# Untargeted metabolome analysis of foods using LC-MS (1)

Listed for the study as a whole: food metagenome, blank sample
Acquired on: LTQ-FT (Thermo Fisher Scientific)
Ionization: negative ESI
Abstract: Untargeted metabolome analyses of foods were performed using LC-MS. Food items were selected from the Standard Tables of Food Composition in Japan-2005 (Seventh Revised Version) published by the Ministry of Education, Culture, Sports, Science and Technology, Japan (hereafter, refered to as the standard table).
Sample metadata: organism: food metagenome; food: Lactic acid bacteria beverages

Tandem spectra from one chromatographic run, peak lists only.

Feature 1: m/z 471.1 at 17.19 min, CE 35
{"masses": [341.2, 425.0, 387.2, 161.0],
 "heights": [100, 57, 18, 7]}

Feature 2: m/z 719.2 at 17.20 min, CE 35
{"masses": [377.1, 341.3, 394.1, 672.8, 629.4, 574.2, 547.3],
 "heights": [100, 22, 11, 7, 7, 6, 5]}

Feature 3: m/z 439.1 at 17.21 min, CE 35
{"masses": [259.1, 341.3, 277.0, 421.2, 392.9, 179.0, 379.2, 160.9, 403.0, 394.5, 221.0, 323.0, 360.9, 241.3],
 "heights": [100, 75, 71, 57, 25, 15, 15, 10, 8, 7, 6, 6, 6, 4]}

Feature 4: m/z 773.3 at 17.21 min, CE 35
{"masses": [387.5, 369.8, 308.3, 571.4],
 "heights": [100, 74, 72, 50]}

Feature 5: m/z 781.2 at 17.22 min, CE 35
{"masses": [438.7, 707.3, 422.2, 439.3, 760.6, 599.5],
 "heights": [100, 81, 77, 69, 31, 28]}

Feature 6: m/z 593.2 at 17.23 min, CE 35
{"masses": [251.1, 503.2, 341.0, 425.0, 323.3, 281.0, 221.1, 179.0],
 "heights": [100, 97, 42, 10, 7, 7, 5, 5]}

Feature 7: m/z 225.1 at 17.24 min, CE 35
{"masses": [178.9],
 "heights": [100]}

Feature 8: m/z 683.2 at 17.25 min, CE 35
{"masses": [341.2],
 "heights": [100]}

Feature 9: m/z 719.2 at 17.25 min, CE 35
{"masses": [377.0, 659.7, 341.4, 593.1, 670.5, 613.1, 511.0, 658.3, 539.1, 542.3],
 "heights": [100, 29, 25, 18, 13, 11, 11, 8, 7, 6]}

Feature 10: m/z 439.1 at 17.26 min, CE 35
{"masses": [259.1, 341.2, 421.2, 277.0, 393.2, 379.2, 160.9, 394.1, 179.2, 349.6, 367.1, 329.9, 250.8, 323.4],
 "heights": [100, 71, 64, 31, 23, 23, 15, 10, 10, 7, 7, 6, 5, 5]}

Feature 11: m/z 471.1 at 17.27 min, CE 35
{"masses": [341.3, 425.1, 387.1, 179.0, 395.1],
 "heights": [100, 59, 24, 8, 5]}

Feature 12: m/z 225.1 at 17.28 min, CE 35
{"masses": [178.9],
 "heights": [100]}

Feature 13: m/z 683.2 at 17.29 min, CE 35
{"masses": [341.1],
 "heights": [100]}

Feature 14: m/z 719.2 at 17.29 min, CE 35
{"masses": [377.2, 628.8, 658.2, 375.9, 700.5, 341.3, 588.9],
 "heights": [100, 54, 28, 22, 14, 14, 5]}

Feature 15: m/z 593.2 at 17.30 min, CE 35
{"masses": [503.1, 251.2, 341.1, 424.6, 323.2, 442.9, 221.2],
 "heights": [100, 88, 41, 11, 7, 5, 4]}

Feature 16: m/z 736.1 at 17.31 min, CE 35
{"masses": [454.1, 574.1, 676.3, 556.2, 394.1],
 "heights": [100, 53, 31, 24, 9]}

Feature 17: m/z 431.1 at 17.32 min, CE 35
{"masses": [341.2, 161.0],
 "heights": [100, 6]}

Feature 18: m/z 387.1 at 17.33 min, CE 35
{"masses": [341.1],
 "heights": [100]}

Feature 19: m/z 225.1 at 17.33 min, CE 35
{"masses": [178.9],
 "heights": [100]}

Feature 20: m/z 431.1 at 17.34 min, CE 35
{"masses": [341.1, 161.1],
 "heights": [100, 4]}

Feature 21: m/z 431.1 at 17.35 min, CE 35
{"masses": [341.1, 161.0],
 "heights": [100, 7]}

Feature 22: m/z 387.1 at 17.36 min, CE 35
{"masses": [341.1],
 "heights": [100]}

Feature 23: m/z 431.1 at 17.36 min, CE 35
{"masses": [341.2, 161.0],
 "heights": [100, 5]}

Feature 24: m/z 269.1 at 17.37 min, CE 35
{"masses": [179.0, 89.0, 160.9],
 "heights": [100, 47, 4]}

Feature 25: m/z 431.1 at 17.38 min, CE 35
{"masses": [341.2, 161.0],
 "heights": [100, 8]}

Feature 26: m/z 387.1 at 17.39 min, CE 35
{"masses": [341.2],
 "heights": [100]}

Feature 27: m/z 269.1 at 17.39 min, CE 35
{"masses": [178.9, 88.9, 143.0],
 "heights": [100, 44, 5]}

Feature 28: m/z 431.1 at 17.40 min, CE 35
{"masses": [341.2, 342.2, 161.0],
 "heights": [100, 5, 5]}

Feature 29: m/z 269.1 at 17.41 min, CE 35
{"masses": [179.0, 88.9, 161.0],
 "heights": [100, 46, 4]}

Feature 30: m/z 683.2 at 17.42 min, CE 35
{"masses": [341.1],
 "heights": [100]}

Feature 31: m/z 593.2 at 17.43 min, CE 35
{"masses": [251.2, 503.2, 341.1, 424.8, 502.5],
 "heights": [100, 59, 29, 8, 5]}

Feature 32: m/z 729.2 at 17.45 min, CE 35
{"masses": [386.1, 502.6],
 "heights": [100, 77]}

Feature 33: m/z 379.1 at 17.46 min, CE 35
{"masses": [341.2, 342.1, 343.3, 216.9, 161.1],
 "heights": [100, 21, 12, 9, 5]}

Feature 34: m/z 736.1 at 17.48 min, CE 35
{"masses": [454.1, 676.3, 574.2, 556.3, 394.2, 616.1, 484.0],
 "heights": [100, 50, 48, 24, 11, 5, 4]}

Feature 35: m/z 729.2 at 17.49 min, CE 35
{"masses": [545.2, 610.5, 386.1, 550.1, 646.3],
 "heights": [100, 88, 46, 39, 32]}

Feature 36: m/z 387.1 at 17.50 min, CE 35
{"masses": [342.3, 341.4],
 "heights": [100, 16]}

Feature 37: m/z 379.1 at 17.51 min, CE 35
{"masses": [341.2, 342.2, 343.1, 217.1, 161.0],
 "heights": [100, 19, 11, 8, 5]}

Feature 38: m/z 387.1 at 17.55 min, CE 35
{"masses": [342.2, 341.2],
 "heights": [100, 7]}

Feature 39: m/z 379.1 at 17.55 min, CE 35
{"masses": [341.2, 342.2, 217.1, 161.0, 343.2],
 "heights": [100, 28, 9, 6, 6]}

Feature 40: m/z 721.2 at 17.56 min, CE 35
{"masses": [379.0, 631.2, 558.9, 378.2, 317.4, 533.3, 342.4],
 "heights": [100, 84, 75, 57, 42, 28, 19]}

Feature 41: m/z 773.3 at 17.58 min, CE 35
{"masses": [430.8],
 "heights": [100]}

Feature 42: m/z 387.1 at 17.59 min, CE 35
{"masses": [342.1, 341.3],
 "heights": [100, 24]}

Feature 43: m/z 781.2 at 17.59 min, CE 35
{"masses": [760.7, 763.2, 386.5, 707.3, 719.2],
 "heights": [100, 46, 28, 12, 11]}

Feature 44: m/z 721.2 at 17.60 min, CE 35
{"masses": [378.1, 379.0, 376.6, 341.2],
 "heights": [100, 54, 24, 9]}

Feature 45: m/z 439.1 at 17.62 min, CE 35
{"masses": [259.1, 341.2, 421.3, 277.1, 379.1, 161.0, 393.1, 178.8, 394.2, 349.2, 392.1, 420.7, 169.9, 289.0],
 "heights": [100, 80, 60, 60, 30, 24, 21, 14, 12, 9, 9, 9, 8, 7]}

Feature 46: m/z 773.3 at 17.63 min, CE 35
{"masses": [431.0, 467.4, 737.2, 754.3],
 "heights": [100, 48, 23, 13]}

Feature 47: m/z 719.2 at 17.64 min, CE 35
{"masses": [377.2, 378.1, 379.1, 341.3, 679.8, 698.9, 540.6, 630.7, 386.5, 660.3, 591.4, 625.2, 626.7, 439.5],
 "heights": [100, 100, 85, 83, 60, 49, 47, 30, 28, 28, 27, 27, 25, 23]}

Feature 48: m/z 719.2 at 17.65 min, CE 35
{"masses": [377.2, 701.5, 504.1, 557.2, 659.3, 341.1],
 "heights": [100, 28, 13, 11, 10, 8]}

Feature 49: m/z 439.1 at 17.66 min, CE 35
{"masses": [341.3, 259.1, 277.1, 421.3, 160.9, 178.9, 393.1, 395.2, 379.1, 396.4, 403.4, 420.4, 258.0, 199.0],
 "heights": [100, 96, 96, 77, 34, 23, 14, 13, 12, 11, 10, 9, 7, 5]}

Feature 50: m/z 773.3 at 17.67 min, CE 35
{"masses": [371.0, 634.5, 472.4, 489.9, 737.4, 657.4],
 "heights": [100, 95, 31, 28, 21, 13]}

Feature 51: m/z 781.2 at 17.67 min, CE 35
{"masses": [721.4, 369.0, 566.8],
 "heights": [100, 42, 42]}

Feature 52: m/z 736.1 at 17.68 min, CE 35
{"masses": [454.2, 574.1, 676.2, 556.2, 394.0],
 "heights": [100, 41, 34, 23, 11]}

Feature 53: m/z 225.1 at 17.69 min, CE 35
{"masses": [178.9],
 "heights": [100]}

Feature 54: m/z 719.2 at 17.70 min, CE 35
{"masses": [377.2, 626.5, 341.3, 502.1, 556.2],
 "heights": [100, 31, 25, 12, 10]}

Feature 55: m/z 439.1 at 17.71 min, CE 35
{"masses": [259.1, 341.1, 161.1, 277.2, 421.3, 178.8, 393.2, 280.9, 276.5, 395.3, 378.9, 272.2, 392.1, 381.1],
 "heights": [100, 94, 56, 43, 39, 24, 20, 19, 17, 17, 15, 13, 12, 10]}

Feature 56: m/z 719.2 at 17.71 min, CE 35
{"masses": [702.2, 600.2, 690.4],
 "heights": [100, 61, 37]}

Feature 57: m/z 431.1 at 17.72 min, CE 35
{"masses": [343.2, 342.2, 341.2, 160.9],
 "heights": [100, 95, 42, 8]}

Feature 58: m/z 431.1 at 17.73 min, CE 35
{"masses": [341.2, 161.0],
 "heights": [100, 6]}

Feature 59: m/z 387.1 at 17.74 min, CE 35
{"masses": [341.2],
 "heights": [100]}

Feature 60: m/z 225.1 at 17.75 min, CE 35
{"masses": [179.0],
 "heights": [100]}

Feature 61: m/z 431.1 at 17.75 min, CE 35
{"masses": [341.2, 342.2, 161.0],
 "heights": [100, 5, 4]}

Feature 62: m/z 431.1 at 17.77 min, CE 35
{"masses": [341.1, 161.0],
 "heights": [100, 6]}

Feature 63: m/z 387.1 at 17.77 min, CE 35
{"masses": [341.1],
 "heights": [100]}

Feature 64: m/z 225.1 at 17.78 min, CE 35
{"masses": [179.0],
 "heights": [100]}

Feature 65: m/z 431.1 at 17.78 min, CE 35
{"masses": [341.1],
 "heights": [100]}

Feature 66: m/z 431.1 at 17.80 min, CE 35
{"masses": [341.2, 161.0],
 "heights": [100, 6]}

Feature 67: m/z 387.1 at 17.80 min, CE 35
{"masses": [341.1],
 "heights": [100]}

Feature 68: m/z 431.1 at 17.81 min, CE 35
{"masses": [341.2, 342.1, 160.9],
 "heights": [100, 25, 4]}

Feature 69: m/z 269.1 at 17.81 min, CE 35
{"masses": [179.0, 89.0, 161.0],
 "heights": [100, 50, 6]}

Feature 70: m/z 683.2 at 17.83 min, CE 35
{"masses": [341.2],
 "heights": [100]}

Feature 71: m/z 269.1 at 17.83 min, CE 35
{"masses": [179.0, 89.0, 161.0, 143.0],
 "heights": [100, 54, 5, 5]}

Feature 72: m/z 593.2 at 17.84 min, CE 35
{"masses": [251.1, 503.1, 341.0],
 "heights": [100, 13, 5]}

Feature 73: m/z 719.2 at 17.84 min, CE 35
{"masses": [377.2, 658.2, 341.4, 637.5, 575.2, 436.5, 508.1, 657.0, 317.9, 461.6, 539.3],
 "heights": [100, 44, 40, 13, 13, 10, 10, 9, 7, 5, 4]}

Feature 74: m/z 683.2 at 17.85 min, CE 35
{"masses": [341.1, 342.2],
 "heights": [100, 18]}

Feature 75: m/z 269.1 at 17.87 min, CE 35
{"masses": [179.0, 89.0, 160.8, 119.0],
 "heights": [100, 48, 5, 4]}

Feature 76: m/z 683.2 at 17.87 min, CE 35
{"masses": [341.1],
 "heights": [100]}

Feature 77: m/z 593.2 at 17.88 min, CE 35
{"masses": [251.2, 503.1, 341.1],
 "heights": [100, 15, 8]}

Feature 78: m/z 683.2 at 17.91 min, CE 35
{"masses": [341.2],
 "heights": [100]}

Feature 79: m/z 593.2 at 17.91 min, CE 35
{"masses": [251.2, 503.1, 341.1],
 "heights": [100, 18, 7]}

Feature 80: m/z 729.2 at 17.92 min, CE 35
{"masses": [387.2, 697.2, 604.4, 478.3],
 "heights": [100, 74, 30, 17]}

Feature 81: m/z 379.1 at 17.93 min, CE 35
{"masses": [341.2, 342.2, 343.1, 217.0],
 "heights": [100, 23, 9, 8]}

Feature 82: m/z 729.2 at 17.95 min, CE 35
{"masses": [445.4, 387.2, 505.0, 386.1, 556.2, 444.0],
 "heights": [100, 58, 37, 26, 14, 12]}

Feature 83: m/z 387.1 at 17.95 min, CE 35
{"masses": [342.1, 341.3],
 "heights": [100, 19]}

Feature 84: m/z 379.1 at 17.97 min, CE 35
{"masses": [341.2, 342.1, 217.0, 343.2, 160.9],
 "heights": [100, 28, 12, 8, 4]}

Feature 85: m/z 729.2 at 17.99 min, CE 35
{"masses": [386.3, 385.1, 708.4, 565.0, 447.1, 668.2, 709.2, 387.4, 711.0, 610.3, 426.3, 459.2, 710.3, 567.2],
 "heights": [100, 78, 31, 29, 29, 26, 23, 22, 19, 17, 11, 10, 8, 7]}

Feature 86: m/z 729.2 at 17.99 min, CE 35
{"masses": [684.3, 598.5, 520.1, 507.8, 388.4, 387.4, 683.7],
 "heights": [100, 91, 55, 41, 34, 20, 20]}

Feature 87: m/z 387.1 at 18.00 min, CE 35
{"masses": [342.2, 341.3],
 "heights": [100, 14]}

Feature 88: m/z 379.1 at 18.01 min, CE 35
{"masses": [341.2, 342.2, 343.2, 217.1, 161.0],
 "heights": [100, 32, 9, 9, 4]}

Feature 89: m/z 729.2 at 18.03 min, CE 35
{"masses": [386.3, 708.4, 566.5, 447.1, 387.2, 446.0, 385.1, 683.2, 669.4],
 "heights": [100, 49, 27, 18, 17, 15, 14, 8, 8]}

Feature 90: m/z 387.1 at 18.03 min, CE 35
{"masses": [342.2, 341.2],
 "heights": [100, 18]}

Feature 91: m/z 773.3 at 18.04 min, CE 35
{"masses": [341.0, 737.2],
 "heights": [100, 56]}
